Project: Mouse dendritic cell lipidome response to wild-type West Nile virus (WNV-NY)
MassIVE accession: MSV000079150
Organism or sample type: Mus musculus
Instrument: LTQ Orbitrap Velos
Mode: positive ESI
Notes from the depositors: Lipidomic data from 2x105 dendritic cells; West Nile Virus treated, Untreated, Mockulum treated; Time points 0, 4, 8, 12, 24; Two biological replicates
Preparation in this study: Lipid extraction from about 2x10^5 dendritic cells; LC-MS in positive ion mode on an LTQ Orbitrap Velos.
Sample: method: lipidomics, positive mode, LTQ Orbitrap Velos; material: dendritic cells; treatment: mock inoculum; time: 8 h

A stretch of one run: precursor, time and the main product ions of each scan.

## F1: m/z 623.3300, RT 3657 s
SHORT (<5%): 147.1181 / 159.0224 / 210.9937 / 211.0541 / 229.0045 / 267.1172 / 279.1190 / 297.1281 / 305.0367 / 315.1392 / 433.1568 / 434.1604 / 511.1964 | MEDIUM (5-30%): 147.0221 / 165.0330 / 215.0854 / 323.1805 / 331.0897 / 353.1913 / 371.2022 / 387.1528 / 623.3294 | TALL (>30%): 117.0113 / 361.1004 / 417.1634

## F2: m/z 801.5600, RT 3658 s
SHORT (<5%): 128.0221 / 216.1036 / 323.9088 / 347.3736 / 484.8806 / 519.8164 / 525.6266 / 608.1970 / 753.8846 / 787.5811 | MEDIUM (5-30%): 185.0792 / 219.1767 | TALL (>30%): 184.0753

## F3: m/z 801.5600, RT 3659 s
SHORT (<5%): 185.1517 / 219.8768 / 269.2537 / 444.3955 / 504.2027 / 520.5027 / 545.4608 / 560.3766 / 615.6649 / 616.6135 / 659.5405 / 660.7750 / 676.5006 / 738.8047 / 739.8125 / 741.7107 / 742.5807 / 743.5459 / 745.5663 / 758.7679 / 782.8959 | MEDIUM (5-30%): 184.0289 / 203.2182 / 728.4910 / 783.8757 / 784.6542 / 793.1749 | TALL (>30%): 219.1438

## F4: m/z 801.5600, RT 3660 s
SHORT (<5%): 448.0831 / 504.1490 / 573.5446 / 583.4625 / 616.6815 / 628.2083 / 640.2893 / 660.7778 / 672.2606 / 727.8749 / 741.6296 / 742.6355 / 743.2388 / 743.8652 / 745.6251 / 765.6270 / 782.6741 / 793.2515 | MEDIUM (5-30%): 184.0603 / 203.1458 / 728.6226 / 783.7117 / 784.5485 | TALL (>30%): 219.1458

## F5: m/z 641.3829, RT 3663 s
SHORT (<5%): 239.1870 / 307.2165 / 399.2394 / 466.4690 / 493.8161 | MEDIUM (5-30%): 249.3156 / 255.2284 / 283.2514 / 311.2780 / 312.2733 / 327.2375 / 339.2089 / 355.4178 / 359.6590 / 496.5612 / 507.5058 / 578.6637 / 585.4744 / 595.5937 / 596.8575 / 605.6555 / 625.2159 | TALL (>30%): 194.9478 / 267.3170 / 340.0456 / 622.5603 / 623.6047 / 624.3685

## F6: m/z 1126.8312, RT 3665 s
MEDIUM (5-30%): 619.0862 / 786.3301 / 955.6357 / 1009.0350 / 1090.8864 | TALL (>30%): 623.1730 / 667.2977 / 670.4464 / 723.8035 / 725.8175 / 758.4391 / 797.8179 / 870.3623 / 887.8610 / 917.6230 / 936.8556 / 1021.8821 / 1046.3186 / 1061.5438 / 1067.1622 / 1068.0525 / 1070.9131 / 1072.5631 / 1080.9613 / 1091.8893 / 1096.7954 / 1109.1028 / 1109.9580

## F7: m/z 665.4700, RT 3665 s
SHORT (<5%): 223.8893 / 284.0616 / 337.1502 / 441.2157 / 489.4324 / 538.7493 / 551.3362 / 620.4512 / 620.9077 / 648.5460 / 651.0999 | MEDIUM (5-30%): 184.0755 / 495.2699 / 496.2741 / 608.4016 / 665.4623 | TALL (>30%): 497.2771 / 552.3375 / 553.3408 / 609.4045

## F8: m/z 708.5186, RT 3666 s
SHORT (<5%): 125.0010 / 439.2064 / 652.3661 | MEDIUM (5-30%): 185.0788 / 186.0797 / 663.4600 | TALL (>30%): 184.0753 / 495.2710 / 551.3337 / 607.3967

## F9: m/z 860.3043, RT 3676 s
SHORT (<5%): 184.0516 / 268.2444 / 315.2258 / 575.9288 / 609.0557 / 620.0366 / 650.1821 / 677.8217 / 762.3680 / 801.7820 / 842.5311 | MEDIUM (5-30%): 314.2793 / 608.0317 | TALL (>30%): 860.3105

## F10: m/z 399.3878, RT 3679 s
MEDIUM (5-30%): 90.9065 / 95.0865 / 109.1019 / 121.1021 / 217.1648 / 320.3690 / 397.2878 | TALL (>30%): 97.0661 / 97.1025 / 109.0660 / 143.0123 / 199.0753 / 343.0912 / 381.3550

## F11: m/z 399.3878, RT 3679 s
SHORT (<5%): 109.1440 / 129.0709 / 163.0603 / 177.1881 / 192.2244 / 217.2225 / 225.1126 / 227.2629 / 229.2552 / 244.2664 / 245.2986 / 259.2626 / 269.2334 / 273.2301 / 287.2469 / 297.3614 / 300.0616 / 301.3083 / 325.3744 / 353.3819 / 363.3246 | MEDIUM (5-30%): 199.0528 / 255.0883 / 327.3503 / 343.1900 / 382.4383 | TALL (>30%): 299.1413 / 381.3436

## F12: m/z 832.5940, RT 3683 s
SHORT (<5%): 185.0560 / 355.1494 / 526.5142 / 544.2836 / 546.5515 / 561.4911 / 649.6919 / 772.6593 / 776.1265 / 813.8312 / 814.7568 / 815.6204 | MEDIUM (5-30%): 773.6647 | TALL (>30%): 184.0363

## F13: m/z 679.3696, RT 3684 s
SHORT (<5%): 146.9199 / 280.3207 / 368.9097 / 439.2358 / 443.7166 | MEDIUM (5-30%): 93.0716 / 109.0978 / 185.0789 / 255.2333 / 402.0303 / 549.3170 | TALL (>30%): 184.0753

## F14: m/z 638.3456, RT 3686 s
SHORT (<5%): 111.0481 / 112.1240 / 117.9786 / 133.0873 / 170.1191 / 215.0851 / 275.8347 / 281.2503 / 295.2216 / 296.1150 / 311.2983 / 337.0280 / 338.0322 / 470.1278 / 502.4145 / 572.1074 | MEDIUM (5-30%): 255.2346 / 283.2661 / 309.2822 / 393.0902 / 394.0946 / 525.1868 / 526.1890 / 581.2495 | TALL (>30%): 582.2522

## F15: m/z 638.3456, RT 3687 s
SHORT (<5%): 255.2760 / 281.3538 / 283.3235 / 309.1848 / 526.2848 / 565.6615 / 575.7120 / 583.2949 / 593.7117 / 619.6541 | MEDIUM (5-30%): 581.2408 / 620.7166 / 621.4675 | TALL (>30%): 582.2817

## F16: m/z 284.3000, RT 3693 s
SHORT (<5%): 95.0463 / 102.1389 / 112.1299 / 130.1288 / 133.0925 / 137.1049 / 152.1438 / 153.9149 / 157.1110 / 170.1904 / 178.1467 / 185.1797 / 186.2072 / 222.1932 / 222.9872 / 224.2151 / 227.0627 / 228.2224 / 230.2112 / 240.1882 / 241.2307 / 242.2480 / 247.2672 / 268.1111 | MEDIUM (5-30%): 239.1739 / 266.2444 | TALL (>30%): 249.2632 / 267.2603

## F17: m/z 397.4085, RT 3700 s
MEDIUM (5-30%): 121.1584 / 135.0636 / 139.1055 / 149.1461 / 153.1476 / 163.1183 / 181.1826 / 187.2314 / 195.1908 / 205.2293 / 209.2049 / 251.2800 / 279.2448 / 355.4216 | TALL (>30%): 177.1823 / 201.1961 / 215.2601 / 223.1182 / 229.2320 / 243.1812 / 257.3050 / 271.3127 / 285.2726 / 299.3516 / 313.3147 / 327.3864 / 341.3649 / 379.4613

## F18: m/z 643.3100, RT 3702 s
SHORT (<5%): 201.1713 / 207.1436 / 249.1349 / 285.2770 / 313.2260 / 359.3941 / 433.2171 / 487.3678 / 501.6063 / 541.6970 / 553.7394 / 571.6898 / 583.1973 / 588.5176 / 597.9307 / 598.5996 / 614.6908 / 623.0596 / 627.5735 | MEDIUM (5-30%): 268.2075 / 269.2708 / 340.1432 / 341.1131 / 342.1097 / 624.7178 | TALL (>30%): 267.2487 / 625.6458 / 626.3358

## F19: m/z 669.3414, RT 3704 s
SHORT (<5%): 325.3413 / 384.2249 / 412.3936 / 440.5381 / 451.7189 / 465.5163 / 480.5185 / 493.6989 / 571.5354 / 593.2217 / 597.5457 / 609.1456 / 611.5898 / 625.2541 / 633.5777 | MEDIUM (5-30%): 283.3362 / 284.2730 / 311.2863 / 312.3713 / 340.0312 / 523.5842 / 624.3213 / 650.6598 / 661.1272 | TALL (>30%): 295.2473 / 545.5470 / 651.6454 / 652.3444

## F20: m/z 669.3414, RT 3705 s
SHORT (<5%): 255.2655 / 312.3615 / 381.2874 / 424.2711 / 428.5276 / 453.0259 / 465.5602 / 497.5683 / 501.5056 / 523.5132 / 571.6513 / 591.2379 / 611.6112 / 613.3840 / 623.5638 / 625.6293 / 634.7048 / 649.8870 / 653.2455 | MEDIUM (5-30%): 283.3215 / 340.0356 / 624.4344 / 633.6113 / 650.9716 / 661.0934 | TALL (>30%): 295.2880 / 545.5507 / 652.1677

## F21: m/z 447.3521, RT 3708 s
SHORT (<5%): 167.0664 / 287.0985 / 306.0352 / 429.4453 | MEDIUM (5-30%): 99.0927 / 149.0512 | TALL (>30%): 141.0731 / 289.1182 / 307.1785

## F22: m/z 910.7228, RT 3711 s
MEDIUM (5-30%): 200.0171 / 283.2096 / 312.1767 / 553.6595 / 625.6740 / 676.6997 / 707.6459 / 805.8210 / 867.0513 / 880.3628 / 883.8787 | TALL (>30%): 287.1379 / 309.2941 / 479.5771 / 605.6990 / 650.7605 / 705.2731 / 749.7357 / 758.8464 / 767.2382 / 769.8157 / 777.8064 / 781.7057 / 865.5216 / 867.9705 / 874.9130 / 875.7112 / 893.3588

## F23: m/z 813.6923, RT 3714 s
SHORT (<5%): 185.0573 / 627.7139 / 672.6318 / 728.5864 / 755.6571 / 796.8108 / 813.6948 | MEDIUM (5-30%): 628.6025 / 795.7457 | TALL (>30%): 184.0238

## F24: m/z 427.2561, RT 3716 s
SHORT (<5%): 179.0022 / 180.9819 / 194.9980 / 196.9775 / 198.9928 / 214.9882 / 247.0662 / 263.0617 / 277.0771 / 279.0569 / 345.1752 / 347.1562 / 363.1516 | MEDIUM (5-30%): 197.0137 / 210.9931 / 213.0088 / 229.0039 / 265.0771 / 279.0930 / 281.0722 / 295.0882 / 297.0675 | TALL (>30%): 427.2560

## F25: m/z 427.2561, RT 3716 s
SHORT (<5%): 180.9451 / 185.0704 / 193.1118 / 203.2120 / 233.1331 / 261.8731 / 265.1002 / 277.0304 / 297.3237 / 315.2674 / 343.1824 / 353.3074 / 410.4284 / 411.3264 | MEDIUM (5-30%): 165.0055 / 194.9404 / 263.0405 / 279.1192 / 345.0906 / 347.1879 / 409.3904 | TALL (>30%): 178.9826 / 247.0596 / 261.0432 / 329.1314

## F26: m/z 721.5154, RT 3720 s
SHORT (<5%): 256.2903 / 257.1211 / 283.3361 / 387.8723 / 493.5899 / 549.5057 / 609.5968 / 657.4344 / 660.6799 / 685.9038 / 694.7274 / 704.5314 / 717.6346 | MEDIUM (5-30%): 185.1043 / 284.3312 / 307.2920 / 397.2501 / 551.5800 / 580.6317 / 591.4689 / 597.5911 / 661.5651 / 663.6014 / 665.4889 / 693.7982 / 702.8849 / 703.7006 | TALL (>30%): 184.0273

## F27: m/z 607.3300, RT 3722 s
SHORT (<5%): 216.0985 / 224.0361 / 323.3537 / 344.1265 / 354.2375 / 400.2398 / 438.1742 / 549.4263 | MEDIUM (5-30%): 223.0209 / 241.0715 / 242.0580 / 271.2316 / 272.2222 / 273.2080 / 279.1091 / 280.1320 / 281.0926 / 297.1265 / 298.1179 / 335.2118 / 337.1919 / 493.2725 / 494.2695 / 495.2938 / 589.6237 | TALL (>30%): 336.1895 / 550.3501 / 551.3691

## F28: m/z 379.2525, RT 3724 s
SHORT (<5%): 175.0622 / 191.0576 / 293.1266 / 345.1950 | MEDIUM (5-30%): 193.0733 / 209.0685 / 243.1258 / 275.1160 / 277.1318 / 327.1844 | TALL (>30%): 259.1212 / 261.1367 / 311.1891 / 329.1998 / 379.2528

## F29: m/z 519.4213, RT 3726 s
SHORT (<5%): 245.1813 / 249.2281 / 264.2830 / 265.2060 / 282.1681 / 291.3021 / 297.2984 / 319.3087 / 389.4590 / 429.4427 / 449.5120 / 459.5323 / 461.5656 / 463.4951 / 473.5807 / 488.5609 / 489.5602 / 491.5428 / 503.2013 | MEDIUM (5-30%): 263.2294 / 280.2988 / 281.3190 / 283.2909 / 311.2710 / 447.5307 / 483.5870 / 502.5882 | TALL (>30%): 501.5859

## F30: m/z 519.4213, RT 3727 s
SHORT (<5%): 181.1807 / 209.1807 / 237.2585 / 253.2347 / 256.3198 / 257.1710 / 264.2603 / 265.2147 / 393.3151 / 429.4713 / 431.3366 / 459.3873 / 462.9085 / 469.4586 / 488.7800 / 503.4019 | MEDIUM (5-30%): 262.2326 / 263.2838 / 281.3217 / 283.3470 / 297.2533 / 311.2877 / 447.5370 / 477.4099 / 483.5856 / 500.5677 / 502.4857 | TALL (>30%): 501.5053

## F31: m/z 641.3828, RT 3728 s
SHORT (<5%): 249.1813 / 342.3849 / 385.3665 / 389.2410 / 435.3083 / 438.4878 / 473.6502 / 569.4965 / 577.7943 / 580.5557 / 596.8616 / 597.7324 / 613.7418 / 625.3358 | MEDIUM (5-30%): 195.0313 / 283.2916 / 284.2495 / 311.3451 / 339.9180 / 528.2340 / 578.6783 / 583.4750 / 585.3035 / 595.7506 / 622.6378 | TALL (>30%): 267.2517 / 623.7069 / 624.3386

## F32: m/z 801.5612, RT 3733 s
SHORT (<5%): 185.0525 / 194.9939 / 203.2070 / 219.8668 / 463.4937 / 503.0729 / 503.9861 / 507.1811 / 526.4720 / 559.1297 / 560.3038 / 607.7037 / 616.5667 / 617.5294 / 618.6229 / 650.6168 / 659.6499 / 738.6565 / 743.6337 / 745.6090 / 755.8811 / 782.8279 | MEDIUM (5-30%): 184.0661 / 660.7113 / 728.4650 / 783.7944 / 784.5894 | TALL (>30%): 219.1262

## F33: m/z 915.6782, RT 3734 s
MEDIUM (5-30%): 333.2815 / 431.3042 / 440.7791 / 489.4818 / 509.3703 / 561.7700 / 591.9336 / 605.5332 / 631.5583 / 633.9194 / 705.6451 / 720.5815 / 731.6238 / 761.5267 / 770.9550 / 830.7495 / 858.6257 / 887.0621 | TALL (>30%): 469.5255 / 520.6028 / 651.5178 / 732.7510 / 781.6805 / 834.6794 / 851.8877 / 859.4811 / 886.0731 / 897.7579

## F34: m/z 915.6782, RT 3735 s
MEDIUM (5-30%): 283.0924 / 285.0096 / 309.3257 / 364.2070 / 413.3593 / 443.6712 / 521.2384 / 543.7112 / 562.4205 / 603.4648 / 615.7195 / 633.3221 / 635.9191 / 711.2489 / 728.1704 / 761.8701 / 777.5291 / 843.4602 / 859.5060 / 860.6785 / 885.8865 / 898.7673 | TALL (>30%): 469.3993 / 732.5996 / 830.7445 / 855.7358 / 857.7030 / 897.8448

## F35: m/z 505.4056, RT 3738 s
SHORT (<5%): 125.1350 / 223.0387 / 247.2878 / 257.1978 / 277.3459 / 311.0874 / 355.2909 / 379.3244 / 445.4316 | MEDIUM (5-30%): 151.1367 / 191.2166 / 281.1482 / 283.1221 / 323.3007 / 347.3868 / 350.1941 / 375.4365 / 389.3651 / 447.3101 / 451.6609 / 459.5266 / 463.5542 / 469.4557 / 470.4818 / 476.8456 / 477.5819 | TALL (>30%): 487.5830 / 488.4209

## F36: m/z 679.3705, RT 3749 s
SHORT (<5%): 219.0292 / 382.4213 / 417.6914 / 534.1688 / 549.3185 / 550.9562 / 603.7686 / 605.3873 / 639.7570 | MEDIUM (5-30%): 185.0784 | TALL (>30%): 184.0750

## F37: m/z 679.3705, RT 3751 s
SHORT (<5%): 421.5116 / 433.4877 / 504.1496 / 649.1899 | MEDIUM (5-30%): 199.2488 / 239.2063 / 260.1638 / 341.3964 / 408.2429 / 451.3310 / 465.4315 / 523.6620 / 536.6338 / 538.7971 / 567.0963 / 589.7047 / 605.5700 / 607.6235 / 619.4429 / 621.6726 / 623.5137 / 634.4866 / 643.8190 / 652.6998 / 660.9345 | TALL (>30%): 184.0603 / 661.6938 / 662.6258

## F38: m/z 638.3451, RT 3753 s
SHORT (<5%): 113.9527 / 147.1174 / 151.1518 / 170.1181 / 252.1732 / 255.2340 / 281.2481 / 283.2653 / 295.1138 / 309.2806 / 311.2991 / 321.2639 / 325.0461 / 338.0268 / 418.6730 / 470.1274 / 502.1995 | MEDIUM (5-30%): 337.0283 / 393.0915 / 394.0933 / 525.1841 / 581.2462 | TALL (>30%): 526.1886 / 582.2516

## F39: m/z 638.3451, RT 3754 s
SHORT (<5%): 309.2807 / 311.3479 / 337.2449 / 339.3345 / 341.3089 / 381.3152 / 509.4429 / 525.4661 / 526.3289 / 565.6397 / 575.5755 / 580.6497 / 583.2213 / 593.8293 / 602.6381 / 603.6113 / 606.9520 / 622.1252 / 628.8138 | MEDIUM (5-30%): 581.4593 / 619.6413 / 620.6825 / 621.4487 | TALL (>30%): 582.2620

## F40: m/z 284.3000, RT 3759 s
SHORT (<5%): 109.0381 / 112.1289 / 126.9527 / 142.1670 / 150.1254 / 152.1262 / 155.1568 / 170.1646 / 179.1956 / 195.0634 / 196.0974 / 199.1405 / 210.2185 / 214.2162 / 222.9971 / 228.2319 / 230.1913 / 239.2812 / 254.2788 / 268.0866 | MEDIUM (5-30%): 97.0500 / 116.1001 / 158.1986 / 248.2940 / 256.2500 / 266.2549 | TALL (>30%): 249.2635 / 267.2471

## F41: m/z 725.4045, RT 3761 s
SHORT (<5%): 165.1707 / 195.1465 / 334.2820 / 337.3171 / 352.2788 / 363.2351 / 390.3754 / 391.3212 / 583.6470 / 601.6398 / 665.8456 / 667.5293 / 668.4707 / 669.4462 / 679.8507 / 682.7487 | MEDIUM (5-30%): 339.9753 / 361.2921 / 362.3624 / 365.2735 / 584.6047 / 666.6107 / 706.7288 | TALL (>30%): 333.3502 / 351.3299 / 364.2568 / 707.8879 / 708.5673

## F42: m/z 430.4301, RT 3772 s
SHORT (<5%): 107.9058 / 149.0473 / 165.1774 / 167.0576 / 191.8111 / 210.9502 / 224.7417 / 253.2584 / 262.2215 / 280.7436 / 359.0305 / 412.3959 / 413.0805 / 418.9697 | MEDIUM (5-30%): 208.9549 / 360.0312 | TALL (>30%): 98.9853 / 311.2975

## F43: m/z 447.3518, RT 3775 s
SHORT (<5%): 167.0710 / 289.9947 / 307.7973 / 429.3963 | MEDIUM (5-30%): 85.1188 / 99.0786 / 149.0434 | TALL (>30%): 141.1073 / 289.1154 / 307.1868

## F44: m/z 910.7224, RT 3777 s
MEDIUM (5-30%): 506.2899 / 512.4429 / 528.6523 / 539.3723 / 563.6097 / 578.8493 / 615.7748 / 629.1072 / 654.5320 / 724.1080 / 748.6124 / 785.7980 / 803.4601 / 811.9856 / 834.7611 / 864.3779 | TALL (>30%): 521.6346 / 535.8029 / 718.1143 / 751.6073 / 817.6176 / 843.6263 / 847.9089 / 865.8928 / 866.8468 / 867.8851 / 892.3195 / 892.9727

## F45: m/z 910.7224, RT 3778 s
MEDIUM (5-30%): 309.3848 / 335.3533 / 355.3363 / 423.0978 / 437.7078 / 452.7397 / 478.3246 / 504.5316 / 523.6919 / 525.5302 / 552.5891 / 623.5211 / 636.7008 / 649.6307 / 655.6106 / 657.6176 / 668.6171 / 701.4363 / 806.7188 / 816.8076 / 825.0481 / 852.8876 / 854.8837 / 865.7384 / 875.9812 | TALL (>30%): 847.6715 / 892.8160 / 893.8615

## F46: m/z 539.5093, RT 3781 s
MEDIUM (5-30%): 109.1022 / 149.0461 / 150.0450 / 151.0433 / 167.0568 / 232.1287 / 254.2514 / 255.2550 / 281.2974 / 282.0566 / 284.0514 / 299.0653 / 299.3082 / 300.0642 / 301.0624 / 301.3153 / 302.0620 / 310.3105 / 311.3169 / 417.0375 / 418.0372 / 475.3561 / 493.1517 / 520.5255 | TALL (>30%): 282.2819 / 283.2849 / 284.2882 / 300.3117

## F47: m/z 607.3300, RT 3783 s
SHORT (<5%): 215.1143 / 223.1014 / 224.0293 / 273.2285 / 299.1921 / 343.1362 / 344.1387 / 354.2361 / 400.2267 / 438.1626 / 493.2618 / 589.6212 | MEDIUM (5-30%): 241.0600 / 242.0588 / 271.2205 / 272.2090 / 279.0991 / 280.1089 / 281.0995 / 297.1359 / 298.1125 / 335.1978 / 336.1961 / 337.1879 / 494.2651 / 495.2814 / 550.3336 | TALL (>30%): 551.3495

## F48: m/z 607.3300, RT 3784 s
SHORT (<5%): 223.0589 / 224.0347 / 242.0725 / 343.1125 / 344.0828 / 354.2316 / 400.1914 / 438.1742 / 493.3158 / 549.4816 / 552.2877 / 589.6238 | MEDIUM (5-30%): 241.0974 / 271.2340 / 272.2167 / 273.2281 / 279.1343 / 280.1321 / 281.1232 / 297.1666 / 298.1469 / 335.2026 / 336.2314 / 337.2191 / 494.2705 / 495.3106 / 550.4087 | TALL (>30%): 551.3914

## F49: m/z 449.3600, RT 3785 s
SHORT (<5%): 86.1232 / 100.1078 / 123.1481 / 149.0822 / 150.0957 / 151.1220 / 179.1907 / 235.2923 / 305.3039 / 307.2686 / 365.4337 / 377.4306 / 432.4286 | MEDIUM (5-30%): 85.0883 / 99.1004 / 141.1564 / 142.1224 / 143.1255 / 289.1041 / 308.2029 / 309.2252 / 399.3829 / 403.4893 / 413.4682 / 430.4826 | TALL (>30%): 290.1702 / 291.1598 / 431.4795

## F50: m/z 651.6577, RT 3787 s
SHORT (<5%): 141.0836 / 171.1623 / 213.2561 / 255.2915 / 283.0748 / 339.4084 / 341.4185 / 351.3697 / 365.4093 / 368.6701 / 369.3815 / 377.3676 / 385.4477 / 423.4704 / 495.5551 / 522.5671 / 563.4252 / 579.6054 / 591.5516 / 594.6028 / 615.7986 / 616.8724 / 632.7863 / 639.5244 | MEDIUM (5-30%): 595.5122 / 633.6331 / 634.6357 | TALL (>30%): 593.6823

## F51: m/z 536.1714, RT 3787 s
SHORT (<5%): 225.0450 / 253.2668 / 255.2535 / 271.2772 / 280.2661 / 282.2820 / 297.0860 / 297.2926 / 299.3085 / 307.3144 / 309.3011 / 325.3246 / 326.9688 / 355.0734 / 503.1128 | MEDIUM (5-30%): 167.0572 / 221.0867 / 223.0660 / 239.0974 / 254.2507 / 308.2976 / 341.0215 / 344.9799 / 359.0320 | TALL (>30%): 149.0464 / 281.0541 / 299.0649 / 415.0411
